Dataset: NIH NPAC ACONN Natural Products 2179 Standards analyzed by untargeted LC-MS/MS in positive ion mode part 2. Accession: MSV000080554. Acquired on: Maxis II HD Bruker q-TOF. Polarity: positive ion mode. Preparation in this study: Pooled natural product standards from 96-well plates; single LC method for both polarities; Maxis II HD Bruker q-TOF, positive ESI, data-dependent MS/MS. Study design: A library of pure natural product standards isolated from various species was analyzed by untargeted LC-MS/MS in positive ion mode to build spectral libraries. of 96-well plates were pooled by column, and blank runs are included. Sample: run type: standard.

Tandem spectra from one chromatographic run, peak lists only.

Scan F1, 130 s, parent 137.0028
ProductMz    RA (%)
74.011       10
77.987       18
86.004       25
86.994       99
95.010       78
95.999       100
97.005       14
104.016      54
108.010      7
116.007      13

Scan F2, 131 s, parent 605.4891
ProductMz    RA (%)
137.925      12
152.948      41
155.932      18
170.958      73
188.971      26
247.936      16
536.471      15
545.493      100
546.001      28
575.491      12

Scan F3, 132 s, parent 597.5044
ProductMz    RA (%)
136.978      17
147.045      93
172.994      10
309.105      16
321.921      10
451.487      10
451.990      13
519.494      26
528.495      100
545.952      10

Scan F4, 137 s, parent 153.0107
ProductMz    RA (%)
74.932       13
78.995       36
90.981       11
97.008       100
101.014      17
109.018      10
110.022      13
123.011      26
140.982      38
141.016      38

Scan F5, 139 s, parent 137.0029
ProductMz    RA (%)
71.011       7
77.987       21
86.002       28
86.994       80
95.009       100
95.107       7
95.999       62
97.001       13
104.016      38
116.006      18

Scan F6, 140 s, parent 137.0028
ProductMz    RA (%)
77.989       13
86.003       27
86.968       8
86.992       63
87.998       13
95.010       100
95.998       80
104.015      43
116.010      12
125.014      9

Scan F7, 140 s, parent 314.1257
ProductMz    RA (%)
94.063       51
105.033      35
122.062      100
122.095      24
132.082      59
154.088      52
176.075      26
194.085      54
222.084      40
254.105      81

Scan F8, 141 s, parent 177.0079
ProductMz    RA (%)
76.999       7
86.004       19
95.009       100
96.006       23
97.004       8
104.015      37
116.006      17
117.005      8
118.001      6
125.012      9

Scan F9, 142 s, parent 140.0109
ProductMz    RA (%)
78.996       33
80.993       10
96.003       12
97.009       100
99.003       50
109.012      10
110.010      10
117.015      20
122.972      10
124.966      24

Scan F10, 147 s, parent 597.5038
ProductMz    RA (%)
172.997      16
247.938      17
404.489      18
442.488      16
472.487      16
507.504      23
519.493      40
528.500      100
529.004      38
537.504      33

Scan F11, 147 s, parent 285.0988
ProductMz    RA (%)
91.055       55
95.050       12
105.045      12
119.050      44
121.065      8
147.045      100
165.054      13
175.040      49
193.045      10
207.061      8

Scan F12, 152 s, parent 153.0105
ProductMz    RA (%)
78.996       43
97.009       100
101.014      25
104.996      19
108.991      15
110.019      17
132.014      14
139.001      28
140.981      29
141.017      31

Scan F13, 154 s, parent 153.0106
ProductMz    RA (%)
78.996       26
79.020       23
90.979       13
97.008       100
101.014      27
110.019      20
118.019      12
123.011      27
141.019      42
141.987      15

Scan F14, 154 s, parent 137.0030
ProductMz    RA (%)
76.998       6
77.987       19
86.003       28
86.994       56
88.000       8
95.009       84
95.999       100
97.005       10
104.015      61
116.005      20

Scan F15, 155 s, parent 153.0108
ProductMz    RA (%)
78.996       46
79.022       28
90.979       27
97.008       100
101.015      32
104.995      22
110.016      25
123.007      27
141.014      28
141.988      27

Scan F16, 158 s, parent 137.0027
ProductMz    RA (%)
77.988       28
86.993       100
87.997       7
90.075       7
95.010       71
95.999       74
104.016      57
109.987      11
116.004      8
125.012      8

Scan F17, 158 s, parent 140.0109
ProductMz    RA (%)
78.994       35
88.992       17
90.988       11
97.007       100
99.005       49
108.992      11
117.019      20
123.993      12
124.962      27
124.990      10

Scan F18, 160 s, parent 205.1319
ProductMz    RA (%)
77.058       18
90.046       16
91.056       55
103.042      14
118.067      38
146.061      100
147.069      22
174.063      15
178.121      45
192.101      18

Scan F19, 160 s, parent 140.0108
ProductMz    RA (%)
78.997       43
80.989       26
88.981       15
92.975       12
95.025       14
97.008       100
99.006       51
120.026      14
125.005      12
126.998      11

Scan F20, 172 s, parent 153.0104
ProductMz    RA (%)
74.931       19
78.996       37
91.950       13
97.007       100
110.017      21
118.021      25
123.008      31
124.969      19
140.977      17
141.018      21

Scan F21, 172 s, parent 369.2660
ProductMz    RA (%)
86.098       24
105.069      36
107.086      31
109.101      48
145.100      30
190.973      28
229.143      66
259.205      24
277.213      100
369.263      29

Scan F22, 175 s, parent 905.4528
ProductMz    RA (%)
79.021       32
123.117      33
133.104      34
141.019      61
145.050      31
161.133      38
327.235      30
435.327      56
453.342      100
454.347      32

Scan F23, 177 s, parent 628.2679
ProductMz    RA (%)
189.006      18
249.029      36
267.039      18
332.090      12
363.059      24
381.072      29
550.257      100
550.757      54
551.265      19
585.141      32

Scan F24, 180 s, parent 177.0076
ProductMz    RA (%)
77.992       9
86.004       30
86.996       10
95.010       100
96.007       32
97.004       12
104.014      43
105.013      15
117.004      16
125.012      11

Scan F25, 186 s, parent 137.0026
ProductMz    RA (%)
77.987       15
86.003       17
86.993       93
95.009       100
95.998       71
97.002       21
104.015      25
108.009      9
116.007      20
125.011      8

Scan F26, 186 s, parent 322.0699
ProductMz    RA (%)
107.065      7
121.104      7
159.968      7
184.985      12
200.000      9
200.993      11
219.211      10
244.979      9
263.035      8
322.070      100

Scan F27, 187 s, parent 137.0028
ProductMz    RA (%)
77.989       18
86.004       7
86.993       66
87.996       8
95.010       100
95.999       64
99.004       6
104.015      49
116.007      8
125.013      7

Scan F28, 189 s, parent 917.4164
ProductMz    RA (%)
141.019      100
145.050      59
159.030      32
163.061      31
343.229      25
437.310      70
455.318      40
465.303      24
483.312      68
501.318      36

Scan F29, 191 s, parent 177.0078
ProductMz    RA (%)
76.998       11
86.004       37
86.995       20
95.009       100
96.005       43
97.002       11
104.015      45
116.007      33
118.001      16
147.005      19

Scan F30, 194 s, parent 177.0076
ProductMz    RA (%)
86.003       29
86.994       15
95.010       100
96.006       34
104.015      48
105.012      11
116.006      18
117.005      13
118.001      12
147.006      10

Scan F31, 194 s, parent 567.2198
ProductMz    RA (%)
147.045      52
151.078      52
192.069      54
258.083      58
262.071      70
352.124      50
366.100      55
380.120      100
440.140      50
490.173      49

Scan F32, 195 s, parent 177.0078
ProductMz    RA (%)
86.004       22
86.994       13
95.010       100
96.006       32
97.004       13
104.014      49
105.014      13
116.006      29
118.001      13
147.007      15

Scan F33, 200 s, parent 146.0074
ProductMz    RA (%)
86.001       24
86.991       46
95.010       100
96.000       24
104.018      23
116.009      24
117.008      14
134.922      42
135.922      19
136.938      19

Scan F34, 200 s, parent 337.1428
ProductMz    RA (%)
101.948      11
119.961      4
137.972      4
155.982      9
179.960      5
197.975      8
199.970      3
215.985      5
217.982      4
337.142      100

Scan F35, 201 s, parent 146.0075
ProductMz    RA (%)
72.938       18
77.988       18
86.004       47
86.993       44
90.948       19
95.010       83
96.000       29
102.962      18
104.015      100
136.918      11

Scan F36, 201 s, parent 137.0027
ProductMz    RA (%)
76.997       12
77.988       35
86.002       35
86.993       80
87.990       14
95.009       92
95.999       100
104.014      50
116.006      16
120.965      13

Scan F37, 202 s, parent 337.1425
ProductMz    RA (%)
101.949      15
119.960      6
137.972      11
155.981      12
197.976      14
199.970      5
215.986      12
217.986      14
230.965      5
337.143      100

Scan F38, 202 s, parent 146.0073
ProductMz    RA (%)
77.988       18
86.002       69
86.994       65
88.914       21
95.008       51
96.001       57
104.016      100
116.006      71
134.924      39
137.937      17

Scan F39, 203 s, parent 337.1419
ProductMz    RA (%)
101.950      35
119.961      28
137.974      29
182.951      11
197.978      24
215.988      31
216.938      11
217.981      19
258.975      12
337.142      100

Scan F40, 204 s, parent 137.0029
ProductMz    RA (%)
76.998       9
77.987       29
86.003       29
86.993       60
87.993       7
95.009       67
95.999       100
99.005       8
104.014      44
116.006      14

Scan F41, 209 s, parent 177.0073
ProductMz    RA (%)
86.003       33
86.994       10
88.000       10
95.009       100
96.007       25
104.014      41
105.012      18
116.006      20
117.004      10
125.011      10

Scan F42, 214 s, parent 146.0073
ProductMz    RA (%)
70.960       10
86.006       16
86.994       31
95.011       100
95.999       53
104.000      17
104.014      49
108.956      15
118.906      10
134.921      14

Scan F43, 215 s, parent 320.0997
ProductMz    RA (%)
84.958       70
91.056       100
105.036      54
117.071      98
180.984      61
200.009      58
212.075      53
221.080      94
251.089      69
260.098      98

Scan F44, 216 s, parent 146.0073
ProductMz    RA (%)
86.997       73
88.968       21
95.008       100
95.997       35
100.944      30
104.015      64
108.958      49
116.005      77
116.908      31
134.917      23

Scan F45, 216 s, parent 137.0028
ProductMz    RA (%)
77.986       14
80.011       8
86.005       22
86.993       68
87.997       12
95.008       100
95.999       90
104.015      86
116.006      20
125.012      9

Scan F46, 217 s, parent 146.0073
ProductMz    RA (%)
77.988       17
86.002       34
86.998       34
90.947       31
95.010       100
95.999       22
104.014      41
116.007      29
116.911      20
134.921      30

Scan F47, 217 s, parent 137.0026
ProductMz    RA (%)
77.987       21
86.004       12
86.993       55
95.009       100
95.999       50
97.001       8
104.013      28
116.007      29
118.994      7
125.011      10

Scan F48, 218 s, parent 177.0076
ProductMz    RA (%)
76.999       11
86.004       35
86.998       15
95.010       100
96.008       29
97.005       14
104.015      50
105.013      15
116.005      14
117.004      12

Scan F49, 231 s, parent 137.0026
ProductMz    RA (%)
76.997       14
77.980       5
78.992       5
86.003       22
86.993       43
95.009       100
95.997       29
96.999       6
104.014      34
116.006      24

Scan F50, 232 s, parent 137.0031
ProductMz    RA (%)
77.978       9
86.002       19
86.991       61
95.010       100
95.999       56
97.001       20
104.015      34
107.000      17
116.007      24
125.005      10

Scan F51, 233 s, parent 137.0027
ProductMz    RA (%)
71.045       6
77.988       21
86.001       21
86.991       47
95.010       100
95.999       69
97.005       16
99.007       8
104.013      25
125.011      15

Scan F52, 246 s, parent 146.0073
ProductMz    RA (%)
77.989       57
86.993       36
90.944       21
95.011       100
96.003       40
99.006       30
104.014      44
116.910      26
118.953      24
119.931      22

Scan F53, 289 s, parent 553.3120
ProductMz    RA (%)
225.042      14
251.049      100
252.053      12
307.110      51
308.114      8
363.173      74
364.178      13
419.236      48
420.238      13
475.300      28

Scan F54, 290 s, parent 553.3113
ProductMz    RA (%)
79.020       8
251.048      100
252.054      9
307.109      63
363.172      88
364.175      11
419.236      54
420.241      15
475.302      34
476.301      8

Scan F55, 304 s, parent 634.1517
ProductMz    RA (%)
133.974      2
173.098      3
218.120      3
225.034      3
287.007      2
302.051      2
349.067      2
385.303      2
597.123      3
634.156      100

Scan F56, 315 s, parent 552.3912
ProductMz    RA (%)
322.311      11
332.333      14
360.330      15
378.337      6
392.354      24
416.362      8
460.345      8
492.373      12
520.359      14
552.393      100

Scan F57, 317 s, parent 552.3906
ProductMz    RA (%)
126.059      16
190.046      15
322.316      23
332.333      22
360.327      34
378.343      13
393.357      27
416.358      18
460.339      18
552.392      100

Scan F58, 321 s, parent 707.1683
ProductMz    RA (%)
223.064      1
225.043      2
226.045      2
287.007      2
301.062      2
355.076      1
358.072      1
359.069      1
363.018      1
707.173      100

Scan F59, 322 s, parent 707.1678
ProductMz    RA (%)
93.058       2
133.089      2
168.069      2
225.040      3
251.913      3
287.006      2
301.060      3
356.069      2
371.167      3
707.173      100

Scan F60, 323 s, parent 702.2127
ProductMz    RA (%)
73.046       34
91.057       37
223.065      43
225.043      84
285.012      48
299.063      78
300.065      27
355.071      100
359.028      37
371.104      39
